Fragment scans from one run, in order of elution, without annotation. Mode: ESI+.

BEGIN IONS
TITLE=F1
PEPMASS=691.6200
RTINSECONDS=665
102.0600 3
138.1333 3
265.2553 3
279.2661 3
340.2945 3
365.2048 3
370.3778 3
414.3292 3
550.4897 3
638.5521 3
689.3819 4
691.6210 100
END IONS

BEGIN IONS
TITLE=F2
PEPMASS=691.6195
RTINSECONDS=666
97.9907 4
116.0811 3
158.0864 3
257.1517 3
339.2602 3
377.3198 3
379.3025 4
395.3342 4
410.3281 3
674.6862 3
691.6199 100
END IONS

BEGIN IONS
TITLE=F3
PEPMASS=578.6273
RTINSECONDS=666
123.1208 4
161.0020 4
194.1172 4
211.1406 4
241.0731 4
254.2742 5
267.2672 6
268.2977 10
270.3142 7
272.2941 4
276.1647 4
284.2902 4
296.3257 8
300.3221 20
301.3241 8
326.3750 4
327.3831 5
340.3965 4
368.4227 3
421.2401 4
562.6285 5
575.4241 5
576.5342 4
576.6363 15
578.6271 100
END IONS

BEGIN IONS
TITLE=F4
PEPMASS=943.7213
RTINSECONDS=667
181.0479 26
240.0609 16
253.0690 24
319.2242 14
335.2157 15
351.1809 12
353.1539 23
365.2362 11
377.2726 23
378.2647 10
391.2880 13
433.2589 19
449.2896 22
461.3535 26
462.3639 17
477.3539 15
478.3488 12
505.2742 14
517.3531 12
533.3882 10
561.3865 10
571.3802 15
589.4189 11
613.4240 14
629.4687 18
641.4783 10
683.4811 15
701.4993 33
729.5305 10
803.5925 10
813.5823 11
837.6161 13
855.6279 100
856.6389 35
857.6309 14
943.7269 23
END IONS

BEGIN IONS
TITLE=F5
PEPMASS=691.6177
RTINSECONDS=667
111.1200 3
280.0764 2
283.3208 2
342.3738 3
352.3547 3
396.2332 3
632.9970 2
689.4500 3
691.6188 100
END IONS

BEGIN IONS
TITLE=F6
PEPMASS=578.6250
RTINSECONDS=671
95.0927 6
121.1068 6
228.2045 6
239.0689 6
239.2327 6
267.2781 6
268.3029 7
284.3262 4
300.3258 45
305.1730 5
312.3659 7
324.3610 9
326.3771 10
561.3134 4
562.5857 5
562.6238 5
576.6300 8
576.6787 6
578.6252 100
END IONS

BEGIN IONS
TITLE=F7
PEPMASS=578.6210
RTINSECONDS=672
183.2010 6
253.2015 7
267.2705 12
268.3006 6
270.3168 11
271.3226 5
282.3157 12
284.3316 15
295.2957 11
296.3292 17
298.3075 5
300.3235 40
301.3289 7
312.3159 6
312.3630 5
324.3681 10
326.3749 5
327.3833 9
336.3616 5
338.3774 9
562.6342 9
562.6746 7
576.6308 21
578.6261 100
END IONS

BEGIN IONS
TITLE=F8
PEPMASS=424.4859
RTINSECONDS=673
170.1885 4
172.2187 16
197.0829 5
207.1057 6
254.2771 6
256.2958 10
257.3099 6
272.2981 7
282.3164 5
283.3195 5
300.3237 9
338.3803 5
339.3735 6
422.4651 6
424.4861 100
END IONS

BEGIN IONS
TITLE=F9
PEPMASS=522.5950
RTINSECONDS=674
95.0902 4
128.1512 4
198.2072 3
202.2147 4
239.2402 3
267.2662 4
268.2996 6
269.3040 4
270.3115 6
282.3183 8
286.3148 4
296.3341 6
297.3427 4
298.3107 3
310.3408 3
326.3415 4
328.3601 6
352.1502 3
356.3922 8
370.4136 4
431.3397 4
506.5457 3
520.4911 3
520.5367 5
520.5798 11
522.5919 100
END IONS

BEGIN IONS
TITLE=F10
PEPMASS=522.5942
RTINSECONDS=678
109.1039 3
183.1727 3
239.2334 4
240.2376 3
256.2916 3
265.0901 3
267.2725 4
268.3014 14
269.2986 3
270.3188 6
272.2927 3
282.3237 3
284.3265 5
296.3293 5
328.3545 4
330.8464 3
356.3824 3
385.4108 3
435.1699 3
520.5745 12
522.5923 100
END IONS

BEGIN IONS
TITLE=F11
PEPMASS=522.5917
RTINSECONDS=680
115.9695 3
137.1428 3
162.0862 3
226.2285 3
235.1676 3
238.1140 3
239.2342 6
240.2442 4
244.2726 4
254.2907 5
256.3009 6
267.2722 5
268.3018 9
269.3149 3
270.3164 5
271.3202 8
272.2949 4
277.8218 3
282.3177 3
284.9419 3
296.3297 5
310.3450 4
328.3530 12
338.3761 3
352.4129 3
356.3742 3
356.4001 3
357.3837 3
393.2577 3
520.5845 8
522.5925 100
END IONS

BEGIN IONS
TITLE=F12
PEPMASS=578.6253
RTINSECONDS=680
167.1750 4
169.1732 4
239.2402 7
263.2502 4
267.2663 12
268.2983 6
270.3168 7
271.3094 5
281.7249 4
282.3184 4
284.3234 11
295.2976 4
296.3322 4
297.3411 4
299.2845 4
300.3229 27
323.3322 5
324.3702 8
326.3737 4
326.4009 4
356.3801 5
520.2200 5
562.6819 4
576.4244 4
576.6494 10
578.6227 100
END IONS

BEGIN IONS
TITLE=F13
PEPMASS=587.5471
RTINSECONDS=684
165.1052 1
195.0992 2
254.2821 2
326.3788 2
338.3672 1
340.3915 2
370.4143 1
587.5465 100
END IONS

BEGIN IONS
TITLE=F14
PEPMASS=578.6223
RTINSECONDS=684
153.1358 3
256.2623 4
267.2648 7
268.3005 5
270.3140 15
273.1653 3
273.3019 3
282.3161 3
295.3036 6
296.3075 4
296.3338 8
298.9461 3
300.2965 3
300.3227 21
301.3271 3
302.3200 4
312.3681 5
322.3539 5
323.3259 4
324.3606 4
326.3589 4
327.3907 3
544.5734 4
560.5953 3
562.6340 7
576.6377 10
578.6281 100
END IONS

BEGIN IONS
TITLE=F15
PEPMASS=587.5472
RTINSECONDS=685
177.0869 1
202.1087 2
274.1801 1
284.2914 1
569.5817 1
584.6191 2
585.6094 2
587.5464 100
END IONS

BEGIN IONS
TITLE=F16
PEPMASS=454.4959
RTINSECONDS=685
107.0946 11
113.1368 9
117.9639 6
200.2365 6
217.2256 6
240.2224 7
258.2815 6
282.3170 9
284.3298 20
300.3218 32
301.3318 7
302.3131 7
328.3532 15
329.3594 10
330.3694 6
336.3565 6
338.3774 25
352.3902 7
354.8065 6
364.3954 6
452.5153 100
END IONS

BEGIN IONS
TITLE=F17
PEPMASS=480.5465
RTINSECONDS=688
200.2411 2
203.9380 1
228.2340 7
228.2639 2
229.2677 1
239.2457 1
245.0067 1
256.2673 3
256.3021 5
257.2750 1
284.2945 1
284.3284 3
310.3475 3
328.3242 1
328.3555 22
329.3621 2
356.3927 4
357.3036 1
370.3952 2
419.2255 1
449.4124 1
464.5222 1
480.5468 100
END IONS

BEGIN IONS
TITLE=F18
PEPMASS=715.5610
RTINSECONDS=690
136.1200 4
209.0767 5
221.1212 4
239.1424 5
247.1267 4
309.1792 6
433.3044 100
434.3090 19
435.3202 5
456.4087 4
504.3946 4
543.3909 4
621.4714 6
715.5693 38
END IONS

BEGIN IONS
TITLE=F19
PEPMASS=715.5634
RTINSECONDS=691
161.1300 6
270.2206 6
433.3053 100
434.3117 35
435.3067 6
435.3424 5
474.3806 5
712.4669 5
END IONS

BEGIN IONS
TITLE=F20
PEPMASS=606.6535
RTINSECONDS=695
178.0731 2
267.2663 6
270.3175 2
284.3260 2
296.3283 4
298.3465 2
323.3293 9
324.3695 2
328.3648 6
352.3908 6
370.4167 2
377.1914 2
590.6156 2
590.6576 3
604.6239 3
604.6691 4
606.6534 100
END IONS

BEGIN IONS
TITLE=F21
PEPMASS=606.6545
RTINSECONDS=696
137.1377 3
267.2743 7
282.3096 3
284.3297 2
296.3293 11
297.3462 3
298.3477 2
323.3311 11
324.3355 3
352.3937 7
354.3646 2
354.3914 4
356.3883 3
372.3804 2
404.2279 2
590.6511 5
603.3925 3
604.6758 3
606.6563 100
END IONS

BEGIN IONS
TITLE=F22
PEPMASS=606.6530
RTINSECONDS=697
185.1660 2
223.1350 2
267.2686 5
268.2241 2
282.3128 4
284.2852 2
296.2943 2
296.3400 3
297.3301 3
300.3268 2
323.3292 6
326.3680 2
328.3553 2
329.3025 2
329.3613 1
340.3138 1
341.3517 2
350.8556 2
352.4016 3
353.3838 2
354.3857 1
356.4042 3
590.6288 2
590.6625 3
604.6245 3
604.6732 3
606.6549 100
END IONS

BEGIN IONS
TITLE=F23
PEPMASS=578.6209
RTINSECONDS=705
157.1362 3
253.0828 3
256.3061 5
267.2630 5
268.2810 3
270.3143 12
282.3088 11
284.3313 10
295.2970 7
296.3330 10
300.3279 29
301.2981 3
301.3358 6
312.3649 5
323.3316 4
324.3295 4
324.3674 10
325.3586 3
326.3543 4
327.3752 3
354.3752 6
356.3851 4
357.3925 3
427.2463 3
445.2720 3
536.5702 5
562.6236 3
575.3327 4
575.4760 3
576.6005 7
576.6372 7
578.6266 100
END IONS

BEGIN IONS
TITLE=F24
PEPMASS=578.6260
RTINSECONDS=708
102.1368 3
111.1236 3
193.1982 3
239.2347 3
256.3065 3
267.2691 7
268.3027 8
269.3022 4
270.3153 12
279.1192 2
282.3214 9
285.3397 2
295.2961 12
296.2952 3
296.3271 7
299.3519 3
300.3246 26
301.3249 4
312.3600 5
323.3336 6
324.3647 8
325.3525 3
326.3809 6
328.3783 3
338.3805 3
341.3972 3
352.3495 3
352.3909 6
353.3832 4
367.2175 3
429.1760 2
536.5995 2
562.6234 4
576.4290 3
576.6456 20
578.6265 100
END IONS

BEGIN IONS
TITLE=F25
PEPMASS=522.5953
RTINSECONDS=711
117.9632 3
151.1517 3
155.0026 3
239.2410 3
255.0263 3
256.2949 3
257.2740 3
267.2709 5
268.2382 3
268.2997 24
270.3164 8
271.3167 5
282.3200 9
284.2964 3
284.3259 8
296.3266 18
297.3354 4
300.3198 3
310.3422 4
312.3638 4
328.3607 9
354.3687 4
356.3813 6
444.2370 4
464.3907 3
506.5706 5
520.5779 11
522.5930 100
END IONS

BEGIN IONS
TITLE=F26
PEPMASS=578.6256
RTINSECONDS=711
239.2347 3
256.3099 4
267.2723 5
270.3182 7
271.3247 5
272.2988 4
282.3087 3
295.3140 3
296.3224 7
298.3241 4
300.3253 34
312.3472 3
324.3556 11
326.3403 3
326.3805 9
333.2128 3
338.3733 4
344.3484 3
467.5411 3
517.2870 4
560.5727 3
576.4064 4
576.6388 13
578.6265 100
END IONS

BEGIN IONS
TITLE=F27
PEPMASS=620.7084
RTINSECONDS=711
109.1078 8
140.1471 4
153.0981 4
197.0765 3
270.2743 3
280.9426 4
282.3114 5
284.2995 6
284.3347 5
288.9526 3
291.9427 4
298.3380 4
300.2831 4
300.3261 14
301.3221 6
312.3743 3
323.3286 4
325.2953 3
351.9598 5
365.2295 7
413.9614 4
415.9855 8
455.9904 4
457.9995 7
476.0004 4
477.9767 5
478.0150 5
494.0070 3
520.5628 4
540.0076 26
541.0042 5
558.0150 8
559.0161 4
604.6208 5
618.6974 8
620.7042 100
END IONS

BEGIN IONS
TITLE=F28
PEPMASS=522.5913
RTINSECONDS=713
143.1100 2
212.1939 3
213.0015 2
231.0712 2
239.2078 2
239.2412 3
254.0121 2
255.2822 2
267.2685 4
268.2717 5
268.2992 10
270.3145 5
271.3096 2
272.2956 4
282.2809 2
282.3235 4
284.3228 4
296.3326 10
297.3330 2
300.3351 2
310.3426 2
328.3553 12
351.1786 2
352.4008 2
356.3885 2
368.3488 2
377.2310 2
394.4518 2
464.3374 2
506.5387 2
520.5788 6
522.5976 100
END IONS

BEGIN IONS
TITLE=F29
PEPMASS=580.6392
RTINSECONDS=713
132.1469 4
216.2294 5
253.0984 3
267.2679 5
268.2946 7
269.2870 4
279.1235 3
282.2749 3
282.3171 10
284.3017 4
284.3246 4
284.3498 3
295.3017 5
296.3353 9
298.3125 6
300.3269 62
301.3277 12
323.3310 9
324.3639 17
325.3543 4
340.3951 6
341.3986 4
351.3394 3
352.3892 6
408.4615 3
451.2330 5
560.6218 4
562.6165 5
563.6306 6
577.3373 3
577.6329 4
577.8718 4
578.6321 100
580.6367 75
END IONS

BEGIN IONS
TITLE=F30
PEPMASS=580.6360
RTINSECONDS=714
112.1122 3
142.1469 4
193.0951 3
213.1232 3
239.2368 5
250.0617 3
256.3026 5
267.2649 8
268.3010 7
284.3252 5
295.2799 3
296.2935 6
296.3248 11
300.3243 46
301.3291 10
312.3575 5
323.3423 4
324.3587 14
325.3526 5
326.3435 5
327.3412 3
328.3622 4
330.3760 4
340.3806 3
352.3828 5
353.3941 9
357.3900 4
424.4490 3
464.4893 3
520.5588 3
533.2964 3
562.6377 4
578.6290 100
580.6355 63
END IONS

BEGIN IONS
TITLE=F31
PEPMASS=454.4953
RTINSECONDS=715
282.3148 5
284.3235 2
300.3252 100
301.3280 21
328.3568 4
452.5203 13
END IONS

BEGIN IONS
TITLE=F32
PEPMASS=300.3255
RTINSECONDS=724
95.0890 5
100.0823 6
193.0556 6
211.1197 4
231.0815 7
259.1368 4
282.2811 11
282.3099 22
283.3247 5
298.3465 26
300.3261 100
END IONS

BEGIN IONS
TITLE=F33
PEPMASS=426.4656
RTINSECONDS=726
100.1176 3
114.1321 2
146.1199 2
198.2283 2
212.2435 3
226.2459 2
228.2744 2
229.2769 2
272.2973 21
273.2975 6
282.3153 3
283.3407 3
287.1717 3
296.3267 3
297.3298 3
300.3255 29
301.3256 3
312.3657 3
328.3549 5
338.3744 54
339.3832 17
340.3910 8
343.0518 2
352.1852 2
356.3230 2
356.3874 87
357.3902 17
358.9748 2
378.4019 3
382.4372 6
424.4185 2
424.4867 100
426.4624 6
END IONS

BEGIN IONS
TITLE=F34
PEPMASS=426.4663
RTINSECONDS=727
116.1498 2
123.1291 3
125.1325 3
135.0455 3
170.1895 2
172.2045 5
200.2380 6
212.2432 2
226.2537 3
254.2879 4
272.2964 26
273.2961 6
282.3131 6
283.3158 2
284.3329 4
294.3134 2
300.3236 12
301.3387 3
310.3470 3
324.3596 3
328.3278 3
328.3586 2
338.3759 53
339.1316 2
339.3296 5
339.3769 18
341.4011 3
356.3868 56
357.1473 3
357.3233 2
357.3936 6
369.2312 2
371.3775 3
382.4439 5
424.4856 100
426.4672 9
END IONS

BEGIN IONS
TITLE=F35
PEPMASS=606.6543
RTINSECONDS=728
109.0995 1
136.0562 1
238.9979 1
267.2676 9
268.2732 1
282.3156 3
284.3069 1
284.3293 2
295.1980 1
296.3299 8
297.3296 3
298.3459 1
300.3019 1
310.3505 1
323.3296 4
324.3328 2
328.3566 2
329.3538 1
338.3796 1
340.4018 1
341.3931 1
342.3657 1
352.3884 5
353.2639 1
356.3775 2
457.2375 1
551.2104 1
589.6632 1
590.6061 2
590.6614 2
591.6262 1
603.5495 1
603.6368 1
604.6334 3
604.6760 4
606.6536 100
END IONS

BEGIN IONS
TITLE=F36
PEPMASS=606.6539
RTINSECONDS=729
109.1004 2
239.2364 1
247.2547 1
265.2352 2
267.2693 9
282.3182 4
294.3033 1
296.3267 5
300.3247 1
302.0457 1
322.3319 1
323.3285 5
324.3519 2
326.3767 1
328.3578 2
329.3698 1
336.3428 1
338.4051 1
340.3846 1
341.3670 1
352.3906 7
354.3754 3
355.3767 1
367.2174 1
476.0621 1
524.2892 1
550.5706 1
588.6531 2
590.6580 2
591.6677 1
603.6652 1
604.6054 2
604.6761 1
606.6571 100
END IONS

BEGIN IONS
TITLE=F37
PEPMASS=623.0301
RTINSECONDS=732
125.9957 4
191.9603 3
204.9753 5
206.9726 4
245.9373 4
287.9494 4
289.9421 7
290.9242 5
331.9527 14
333.9468 5
351.9550 9
352.9499 4
353.9547 6
371.9660 5
373.9656 5
393.9667 21
394.9686 4
395.9693 5
413.9768 14
415.9710 14
455.9824 15
456.9767 4
457.9786 5
475.9933 17
477.9915 33
478.9766 3
493.9998 4
540.0056 92
541.0093 12
558.0156 23
559.0151 6
620.6551 5
620.6993 14
623.0305 100
END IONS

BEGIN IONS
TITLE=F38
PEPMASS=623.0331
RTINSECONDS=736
125.9953 4
158.9658 4
207.9540 4
216.9235 6
226.9539 10
247.9331 4
267.9385 6
269.9388 4
287.9463 4
289.9467 5
290.9181 5
311.9465 4
329.9504 4
331.9555 10
333.9496 5
351.9578 7
352.9513 6
353.9529 5
354.9309 3
371.9862 4
393.9711 16
411.9733 5
413.9739 14
415.9678 9
455.9860 19
456.9886 5
457.9820 6
475.9859 15
477.9868 31
478.9858 5
493.9974 4
496.0040 4
540.0065 86
541.0088 12
558.0142 34
623.0313 100
END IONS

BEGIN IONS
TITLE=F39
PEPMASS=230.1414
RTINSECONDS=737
104.0505 3
107.0650 19
109.0791 4
124.0904 44
125.0965 5
132.0589 4
133.0663 3
135.0949 2
136.0834 3
140.0380 2
148.0900 41
149.0820 20
165.0691 2
170.0697 2
172.0886 11
174.0913 2
188.1330 2
189.1149 16
190.0994 4
190.1256 3
213.1105 5
215.1215 3
230.1406 100
END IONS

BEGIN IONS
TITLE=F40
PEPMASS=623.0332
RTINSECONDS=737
158.9676 4
216.9245 8
226.9528 12
248.9797 7
269.9359 6
289.9476 8
290.9232 5
291.9372 7
311.9427 4
331.9505 13
351.9586 9
353.9541 12
373.9644 5
393.9727 30
411.9881 4
413.9766 21
415.9707 17
455.9852 19
457.9815 13
475.9951 28
476.9947 4
477.9908 28
478.9894 6
540.0063 96
541.0082 9
558.0118 28
559.0164 7
623.0341 100
END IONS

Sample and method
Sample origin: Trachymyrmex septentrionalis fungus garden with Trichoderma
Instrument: impact
Preparation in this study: DCM:MeOH 2:1 extraction; UltiMate 3000 UPLC, Kinetex 1.7 um C18 column (50x2.1 mm), Maxis Q-TOF (Bruker) ESI positive MS/MS.
Treatment: Trichoderma sp. JKS1884
Material: fungus garden
Extract: dichloromethane-methanol 2:1
Data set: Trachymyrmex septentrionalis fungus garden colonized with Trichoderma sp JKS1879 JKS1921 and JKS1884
